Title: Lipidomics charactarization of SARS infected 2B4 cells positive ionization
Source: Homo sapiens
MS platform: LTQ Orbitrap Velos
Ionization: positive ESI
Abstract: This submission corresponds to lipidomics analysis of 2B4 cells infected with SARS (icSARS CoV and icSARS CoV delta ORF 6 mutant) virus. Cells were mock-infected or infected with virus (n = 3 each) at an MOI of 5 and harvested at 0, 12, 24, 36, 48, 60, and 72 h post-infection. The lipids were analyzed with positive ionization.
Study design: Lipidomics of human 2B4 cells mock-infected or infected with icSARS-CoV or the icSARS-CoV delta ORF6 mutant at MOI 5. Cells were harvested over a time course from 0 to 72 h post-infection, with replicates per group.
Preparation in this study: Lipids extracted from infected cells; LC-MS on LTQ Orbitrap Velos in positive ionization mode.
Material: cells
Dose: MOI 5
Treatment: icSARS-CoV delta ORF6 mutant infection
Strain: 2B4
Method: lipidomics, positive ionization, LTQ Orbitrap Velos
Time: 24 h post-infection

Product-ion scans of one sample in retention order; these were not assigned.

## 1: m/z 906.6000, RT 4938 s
{"msms": [[283.179, 6], [289.274, 5], [605.629, 15], [607.643, 10], [621.832, 6], [624.701, 7], [626.757, 7], [633.720, 11], [641.080, 7], [646.752, 9], [651.545, 13], [697.761, 11], [747.673, 11], [771.026, 7], [821.656, 100], [847.730, 7], [888.513, 7], [889.830, 14]]}

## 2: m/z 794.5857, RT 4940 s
{"msms": [[131.092, 4], [184.073, 100], [198.974, 13], [521.456, 5], [523.475, 14]]}

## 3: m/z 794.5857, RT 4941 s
{"msms": [[184.087, 15], [198.908, 6], [457.350, 10], [459.342, 6], [495.487, 13], [509.559, 12], [521.493, 40], [522.961, 9], [523.586, 100], [535.550, 20], [537.575, 10], [538.354, 6], [549.612, 37], [551.459, 20], [653.680, 31], [735.689, 17], [776.677, 17], [777.643, 22]]}

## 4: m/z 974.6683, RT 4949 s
{"msms": [[348.122, 22], [412.015, 41], [519.957, 16], [538.310, 33], [577.669, 15], [618.578, 22], [627.734, 37], [631.868, 62], [655.730, 100], [675.564, 38], [700.523, 20], [702.734, 18], [791.606, 18], [794.609, 21], [838.558, 28], [839.244, 23], [889.725, 16], [910.718, 19]]}

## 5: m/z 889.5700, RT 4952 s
{"msms": [[283.039, 25], [471.378, 18], [505.346, 100], [605.509, 22], [606.731, 15], [607.623, 29], [628.664, 16], [629.635, 100], [637.724, 15], [668.967, 19], [753.919, 16], [758.625, 29], [788.701, 16], [799.455, 17], [804.608, 60], [829.060, 16], [846.592, 15], [871.679, 50]]}

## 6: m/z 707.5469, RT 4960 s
{"msms": [[184.042, 100], [185.091, 29], [281.075, 7], [377.436, 7], [455.255, 8], [459.472, 8], [533.566, 17], [540.646, 9], [580.745, 15], [581.512, 17], [587.855, 7], [592.223, 18], [605.894, 13], [616.696, 12], [647.435, 8], [679.694, 7], [689.675, 46], [690.541, 8]]}

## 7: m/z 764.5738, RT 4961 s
{"msms": [[311.089, 16], [378.370, 19], [387.296, 16], [404.276, 19], [463.310, 26], [467.464, 22], [493.534, 87], [519.482, 21], [521.594, 42], [623.630, 100], [624.409, 21], [627.460, 14], [640.740, 13], [705.660, 39], [721.746, 14], [729.300, 15], [746.666, 50], [747.478, 15]]}

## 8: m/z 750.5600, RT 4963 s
{"msms": [[359.358, 12], [361.417, 23], [364.319, 100], [365.316, 6], [366.385, 6], [387.293, 68], [390.294, 74], [392.299, 26], [479.432, 5], [491.404, 5], [609.646, 15], [616.370, 6], [626.644, 12], [691.383, 5], [707.698, 11], [732.688, 63], [733.721, 5], [736.430, 6]]}

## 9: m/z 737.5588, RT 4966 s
{"msms": [[184.083, 40], [237.120, 14], [255.259, 15], [263.269, 100], [343.369, 17], [465.685, 21], [475.341, 23], [494.517, 26], [529.445, 25], [591.604, 15], [601.596, 23], [608.638, 17], [613.605, 18], [663.571, 23], [677.632, 32], [678.330, 34], [710.577, 34], [719.816, 49]]}

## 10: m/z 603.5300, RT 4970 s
{"msms": [[149.176, 6], [245.260, 7], [247.304, 17], [263.211, 15], [265.243, 100], [266.072, 7], [267.273, 10], [291.337, 9], [305.218, 7], [319.347, 10], [321.197, 18], [333.157, 21], [339.348, 15], [341.322, 67], [445.293, 7], [529.558, 20], [585.511, 16], [586.417, 12]]}

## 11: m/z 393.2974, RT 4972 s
{"msms": [[155.134, 32], [174.927, 43], [177.177, 14], [237.186, 21], [281.205, 36], [291.285, 13], [309.203, 26], [311.329, 20], [317.252, 25], [321.190, 30], [333.291, 17], [335.317, 25], [357.657, 20], [365.402, 52], [369.272, 14], [375.332, 100], [376.341, 46], [386.927, 19]]}

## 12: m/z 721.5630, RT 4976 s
{"msms": [[184.162, 23], [397.442, 9], [421.166, 5], [441.323, 6], [469.316, 14], [595.439, 100], [596.258, 7], [597.544, 8], [605.104, 6], [606.556, 22], [661.536, 13], [703.573, 27], [704.506, 23]]}

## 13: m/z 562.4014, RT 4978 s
{"msms": [[169.051, 12], [255.298, 18], [288.170, 14], [289.217, 11], [311.229, 10], [324.343, 19], [325.321, 19], [329.272, 11], [340.315, 10], [450.330, 14], [451.531, 17], [452.714, 12], [477.124, 10], [505.207, 13], [520.634, 10], [544.518, 100], [545.412, 58], [547.194, 13]]}

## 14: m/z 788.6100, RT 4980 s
{"msms": [[184.009, 100], [211.075, 5], [493.482, 5], [504.406, 6], [531.446, 6], [546.519, 5], [560.549, 6], [603.594, 30], [606.554, 6], [607.406, 9], [647.744, 9], [665.694, 6], [728.649, 7], [729.637, 20], [745.598, 9], [746.485, 6], [770.684, 6], [771.628, 29]]}

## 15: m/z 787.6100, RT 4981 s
{"msms": [[184.000, 100], [184.937, 20], [211.113, 7], [287.294, 7], [449.321, 6], [461.326, 5], [475.369, 12], [505.405, 5], [531.541, 13], [545.409, 7], [559.561, 12], [606.510, 33], [651.855, 7], [674.616, 7], [677.006, 4], [744.759, 12], [769.846, 22], [770.533, 8]]}

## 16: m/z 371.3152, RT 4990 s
{"msms": [[111.049, 5], [129.039, 25], [146.998, 30], [177.170, 5], [241.080, 37], [259.147, 100], [268.302, 6], [353.181, 9], [355.124, 12]]}

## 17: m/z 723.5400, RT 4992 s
{"msms": [[249.208, 6], [360.358, 10], [365.321, 8], [527.689, 6], [597.490, 14], [599.567, 100], [608.475, 6], [625.831, 5], [664.710, 12], [705.787, 22], [706.646, 14]]}

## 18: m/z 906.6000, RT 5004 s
{"msms": [[579.798, 9], [604.604, 6], [605.621, 25], [606.795, 10], [607.667, 16], [624.624, 7], [625.612, 8], [633.572, 5], [646.580, 18], [650.654, 5], [651.649, 5], [747.668, 8], [819.547, 6], [821.559, 100], [847.871, 16], [887.651, 7], [888.852, 12], [889.797, 15]]}

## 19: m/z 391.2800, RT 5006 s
{"msms": [[89.065, 5], [113.086, 56], [133.045, 10], [148.989, 100], [166.958, 25], [177.122, 7], [195.161, 45], [247.155, 6], [251.005, 7], [257.158, 17], [261.146, 58], [279.091, 69], [285.348, 6], [294.315, 17], [309.168, 15], [345.259, 10], [373.257, 32], [374.063, 7]]}

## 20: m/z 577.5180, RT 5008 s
{"msms": [[121.141, 6], [123.135, 7], [135.134, 9], [137.122, 7], [149.048, 12], [151.167, 7], [237.150, 11], [239.231, 66], [247.236, 24], [255.221, 6], [265.234, 100], [313.255, 8], [321.338, 40], [341.396, 12], [503.536, 20], [559.545, 8], [569.044, 7], [577.513, 98]]}

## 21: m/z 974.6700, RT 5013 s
{"msms": [[361.413, 67], [366.132, 49], [627.678, 78], [655.626, 60], [675.693, 54], [690.343, 78], [702.587, 92], [703.805, 47], [736.788, 64], [746.632, 64], [803.019, 47], [815.354, 86], [843.788, 52], [873.220, 61], [887.515, 46], [957.034, 100], [957.653, 58], [959.235, 70]]}

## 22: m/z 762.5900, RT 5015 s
{"msms": [[184.029, 100], [184.934, 12], [186.074, 11], [317.904, 4], [378.423, 6], [577.601, 9], [621.623, 14], [719.601, 12], [727.950, 5], [744.799, 5], [745.874, 10]]}

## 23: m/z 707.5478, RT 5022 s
{"msms": [[184.065, 100], [185.074, 37], [324.828, 14], [415.252, 10], [451.894, 9], [463.435, 7], [525.668, 7], [561.424, 10], [580.530, 12], [581.583, 15], [583.691, 21], [587.611, 9], [589.520, 8], [595.978, 7], [606.295, 13], [641.798, 9], [648.624, 18], [689.663, 53]]}

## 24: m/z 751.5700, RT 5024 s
{"msms": [[277.280, 20], [362.314, 16], [364.340, 65], [365.333, 63], [387.358, 21], [388.403, 29], [390.341, 77], [391.243, 46], [392.435, 29], [393.353, 11], [480.514, 19], [481.347, 12], [494.708, 15], [610.649, 19], [627.675, 21], [692.234, 13], [733.729, 100], [734.509, 11]]}

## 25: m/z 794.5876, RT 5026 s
{"msms": [[132.138, 5], [184.073, 100], [198.974, 18], [521.458, 7], [523.474, 10], [549.487, 6]]}

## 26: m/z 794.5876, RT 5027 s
{"msms": [[184.067, 7], [199.008, 8], [457.328, 7], [459.288, 9], [463.258, 6], [495.473, 13], [521.486, 43], [522.533, 10], [523.509, 100], [535.599, 34], [537.567, 14], [549.492, 43], [551.567, 16], [577.710, 5], [653.602, 19], [735.646, 19], [776.775, 5], [777.656, 6]]}

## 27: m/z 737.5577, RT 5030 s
{"msms": [[263.193, 81], [377.423, 35], [378.420, 11], [438.448, 24], [466.445, 17], [475.275, 100], [538.505, 13], [580.421, 14], [601.709, 16], [613.682, 45], [636.371, 13], [664.579, 19], [679.319, 31], [681.721, 12], [692.059, 11], [715.230, 13], [719.388, 46], [720.473, 41]]}

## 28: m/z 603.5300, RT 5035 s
{"msms": [[165.176, 6], [175.081, 11], [245.262, 8], [263.330, 15], [265.208, 100], [266.266, 11], [319.285, 16], [321.316, 18], [323.331, 7], [333.217, 11], [339.318, 7], [341.329, 99], [342.333, 6], [519.382, 15], [529.621, 15], [547.516, 8], [585.447, 32], [586.507, 13]]}

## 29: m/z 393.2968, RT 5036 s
{"msms": [[133.103, 5], [157.085, 6], [179.172, 5], [194.134, 8], [233.167, 9], [239.106, 19], [243.198, 8], [280.183, 6], [281.248, 88], [305.373, 5], [322.252, 16], [332.017, 8], [333.375, 18], [334.681, 8], [357.432, 14], [371.294, 10], [375.262, 100], [385.161, 5]]}

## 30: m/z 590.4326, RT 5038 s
{"msms": [[135.172, 5], [233.225, 4], [255.275, 9], [291.164, 4], [316.320, 4], [427.419, 6], [485.401, 5], [537.409, 4], [555.207, 4], [572.032, 8], [572.769, 13], [573.418, 100]]}

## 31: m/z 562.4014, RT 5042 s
{"msms": [[182.122, 25], [250.256, 13], [255.173, 11], [263.193, 10], [279.839, 21], [281.141, 11], [312.192, 13], [331.409, 13], [359.294, 12], [376.353, 18], [400.417, 10], [405.415, 15], [475.451, 24], [502.544, 25], [526.687, 64], [543.493, 25], [544.553, 100], [545.468, 40]]}

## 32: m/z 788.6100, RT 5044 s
{"msms": [[184.024, 100], [185.146, 11], [460.158, 4], [504.974, 5], [506.346, 4], [559.613, 6], [561.537, 5], [603.700, 41], [607.512, 13], [647.586, 11], [729.582, 29], [745.617, 7], [770.652, 10], [771.623, 6]]}

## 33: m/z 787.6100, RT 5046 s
{"msms": [[184.078, 100], [185.098, 12], [475.338, 5], [505.465, 4], [519.263, 4], [531.544, 12], [546.409, 4], [559.497, 17], [602.961, 6], [606.455, 13], [647.613, 10], [728.460, 5], [729.895, 7], [745.701, 7], [769.760, 5], [770.581, 6]]}

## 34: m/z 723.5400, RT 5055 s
{"msms": [[249.284, 4], [255.170, 4], [364.345, 10], [365.302, 8], [586.469, 5], [599.597, 100], [625.636, 5], [663.478, 7], [664.695, 10], [705.659, 19], [706.702, 12], [714.472, 5]]}

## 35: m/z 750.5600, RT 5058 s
{"msms": [[359.288, 5], [361.229, 16], [364.296, 100], [365.249, 4], [366.281, 4], [386.424, 4], [387.290, 45], [388.042, 7], [390.365, 40], [392.267, 16], [609.525, 14], [626.602, 4], [691.693, 5], [707.553, 7], [722.445, 8], [732.517, 28], [733.354, 9]]}

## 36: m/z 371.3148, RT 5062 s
{"msms": [[111.095, 7], [129.006, 29], [147.026, 28], [241.132, 32], [259.171, 100], [353.220, 6], [355.123, 17]]}

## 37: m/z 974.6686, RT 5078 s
{"msms": [[285.102, 64], [366.348, 38], [369.313, 49], [605.502, 35], [614.694, 34], [631.609, 59], [676.060, 47], [677.718, 52], [689.566, 40], [703.968, 94], [759.260, 36], [776.766, 32], [814.156, 31], [838.535, 62], [843.732, 100], [889.582, 52], [918.956, 38], [956.657, 61]]}

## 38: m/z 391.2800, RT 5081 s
{"msms": [[113.097, 85], [133.046, 11], [149.044, 68], [166.997, 21], [195.056, 52], [241.231, 8], [247.144, 7], [260.150, 6], [261.054, 98], [267.264, 6], [279.187, 100], [285.240, 14], [292.328, 7], [329.353, 7], [331.201, 7], [357.209, 7], [373.379, 40], [374.088, 7]]}

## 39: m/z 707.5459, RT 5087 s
{"msms": [[183.997, 100], [185.032, 25], [261.245, 7], [285.196, 5], [389.472, 6], [397.411, 7], [441.720, 5], [451.267, 17], [466.246, 14], [557.458, 6], [566.912, 10], [573.144, 5], [581.401, 40], [592.596, 10], [647.509, 8], [671.744, 14], [683.968, 8], [689.476, 34]]}

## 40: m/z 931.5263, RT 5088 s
{"msms": [[286.915, 100], [627.495, 4], [647.347, 11], [649.612, 5], [667.730, 7], [671.604, 6], [795.404, 5], [914.446, 4]]}

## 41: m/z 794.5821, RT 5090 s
{"msms": [[184.073, 100], [191.155, 4], [198.974, 16], [283.723, 5], [285.241, 5], [299.255, 4], [310.738, 5], [411.677, 4], [470.856, 4], [495.446, 5], [507.931, 5], [521.454, 9], [523.475, 10], [782.421, 4]]}

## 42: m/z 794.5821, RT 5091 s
{"msms": [[184.079, 14], [457.381, 5], [459.358, 5], [495.520, 13], [509.560, 7], [521.521, 30], [522.601, 6], [523.508, 100], [524.558, 4], [535.583, 18], [537.506, 13], [549.538, 42], [551.662, 17], [577.568, 5], [653.650, 33], [735.545, 24], [776.639, 7], [777.725, 10]]}

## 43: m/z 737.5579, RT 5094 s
{"msms": [[263.328, 100], [301.194, 9], [319.206, 10], [378.367, 11], [492.393, 12], [519.430, 20], [520.348, 16], [583.746, 15], [591.667, 17], [596.359, 10], [601.729, 9], [617.814, 10], [625.451, 12], [663.616, 16], [678.348, 9], [719.071, 12], [719.833, 59], [720.675, 27]]}

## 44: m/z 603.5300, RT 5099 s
{"msms": [[135.124, 9], [163.130, 7], [173.145, 6], [263.218, 17], [265.216, 100], [266.274, 7], [267.315, 13], [305.178, 7], [313.361, 9], [319.370, 14], [321.213, 22], [333.209, 15], [341.295, 82], [395.452, 9], [529.531, 28], [547.778, 13], [585.636, 19], [586.624, 6]]}

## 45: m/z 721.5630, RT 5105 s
{"msms": [[183.997, 67], [397.326, 7], [439.291, 9], [469.220, 22], [498.082, 6], [540.648, 7], [580.693, 22], [592.615, 10], [595.387, 100], [596.473, 11], [597.544, 27], [606.509, 51], [623.570, 13], [661.493, 41], [662.852, 11], [679.655, 19], [703.792, 16], [704.573, 35]]}

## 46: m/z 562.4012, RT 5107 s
{"msms": [[211.162, 9], [221.055, 10], [236.243, 8], [255.165, 10], [280.255, 12], [283.283, 14], [284.240, 14], [312.286, 9], [325.080, 12], [332.721, 12], [480.706, 12], [500.504, 8], [506.433, 12], [515.334, 14], [519.260, 11], [526.626, 10], [544.615, 100], [545.479, 14]]}

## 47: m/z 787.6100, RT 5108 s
{"msms": [[184.015, 100], [185.110, 9], [288.075, 7], [339.307, 6], [475.433, 8], [505.183, 5], [531.473, 12], [546.637, 9], [559.586, 19], [573.681, 8], [605.882, 5], [606.539, 11], [650.597, 5], [674.622, 5], [729.989, 11], [745.586, 13], [769.587, 9], [770.667, 8]]}

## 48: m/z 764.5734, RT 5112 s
{"msms": [[184.081, 22], [309.317, 13], [409.347, 12], [463.264, 10], [476.477, 15], [493.538, 39], [507.609, 12], [519.546, 17], [521.622, 58], [523.680, 10], [577.621, 10], [579.735, 22], [623.549, 100], [624.498, 10], [705.520, 20], [712.487, 10], [721.669, 24], [746.461, 39]]}

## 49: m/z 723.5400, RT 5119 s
{"msms": [[249.303, 9], [360.342, 5], [364.235, 5], [365.332, 8], [519.475, 5], [577.589, 20], [597.350, 10], [599.581, 100], [625.678, 11], [663.611, 9], [664.536, 8], [705.486, 13], [706.744, 13]]}

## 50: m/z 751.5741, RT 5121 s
{"msms": [[277.281, 25], [361.282, 26], [362.437, 31], [364.262, 94], [365.366, 82], [385.880, 20], [387.387, 39], [388.373, 46], [390.431, 41], [391.326, 79], [392.378, 37], [479.446, 26], [502.694, 14], [627.620, 56], [631.590, 17], [708.057, 17], [716.220, 15], [733.652, 100]]}

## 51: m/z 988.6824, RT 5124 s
{"msms": [[592.435, 20], [602.163, 21], [632.440, 24], [637.883, 16], [644.685, 20], [665.653, 39], [688.129, 46], [689.665, 57], [703.610, 27], [715.715, 20], [717.901, 71], [750.468, 24], [852.541, 47], [857.890, 16], [868.952, 16], [903.594, 100], [944.501, 19], [971.297, 33]]}

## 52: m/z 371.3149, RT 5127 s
{"msms": [[129.001, 21], [147.055, 21], [241.120, 22], [259.117, 100], [355.065, 13]]}

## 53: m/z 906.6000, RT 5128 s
{"msms": [[283.137, 14], [361.319, 10], [579.813, 17], [605.617, 37], [606.838, 15], [607.575, 38], [625.591, 9], [633.746, 12], [635.696, 11], [645.556, 18], [676.276, 8], [771.737, 11], [789.686, 9], [797.314, 9], [805.656, 11], [821.675, 100], [888.640, 12], [889.845, 14]]}

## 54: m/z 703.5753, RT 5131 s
{"msms": [[184.020, 100], [364.314, 9], [365.246, 21], [685.640, 34]]}

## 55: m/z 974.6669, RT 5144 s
{"msms": [[370.085, 21], [436.668, 28], [627.650, 100], [642.443, 16], [650.767, 17], [655.802, 70], [675.838, 20], [677.693, 21], [703.771, 29], [750.028, 36], [771.779, 35], [812.937, 20], [843.558, 59], [889.608, 42], [892.848, 31], [939.056, 15], [957.044, 74], [957.810, 26]]}

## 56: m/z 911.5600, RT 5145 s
{"msms": [[283.035, 30], [629.643, 17], [649.642, 5], [650.735, 15], [651.603, 100], [669.617, 4]]}

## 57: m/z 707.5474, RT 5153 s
{"msms": [[184.032, 100], [185.118, 15], [367.351, 5], [426.524, 6], [561.769, 8], [566.763, 6], [581.468, 23], [583.576, 5], [584.411, 5], [596.526, 6], [601.460, 12], [609.616, 11], [621.879, 5], [643.786, 8], [649.053, 8], [671.397, 6], [689.679, 29], [690.633, 9]]}

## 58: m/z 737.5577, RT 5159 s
{"msms": [[263.309, 100], [265.232, 12], [465.514, 28], [475.424, 24], [484.277, 13], [521.398, 19], [556.547, 18], [559.686, 15], [591.679, 41], [596.510, 15], [597.450, 34], [613.576, 34], [632.505, 24], [639.743, 25], [664.499, 15], [719.729, 59], [720.746, 32], [721.874, 14]]}

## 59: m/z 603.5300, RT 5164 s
{"msms": [[135.121, 9], [149.094, 12], [153.186, 8], [161.166, 9], [163.049, 10], [221.188, 7], [247.275, 9], [263.307, 19], [265.169, 100], [267.232, 22], [319.253, 19], [321.289, 20], [333.322, 10], [339.351, 16], [341.369, 95], [529.612, 17], [585.523, 28], [586.310, 9]]}

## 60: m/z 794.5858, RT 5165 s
{"msms": [[184.031, 21], [437.279, 10], [457.346, 14], [459.295, 13], [463.331, 9], [495.476, 18], [509.533, 17], [520.913, 9], [521.571, 36], [523.494, 100], [535.575, 22], [537.562, 18], [549.568, 63], [551.498, 20], [653.562, 33], [735.502, 52], [776.745, 15], [777.729, 21]]}
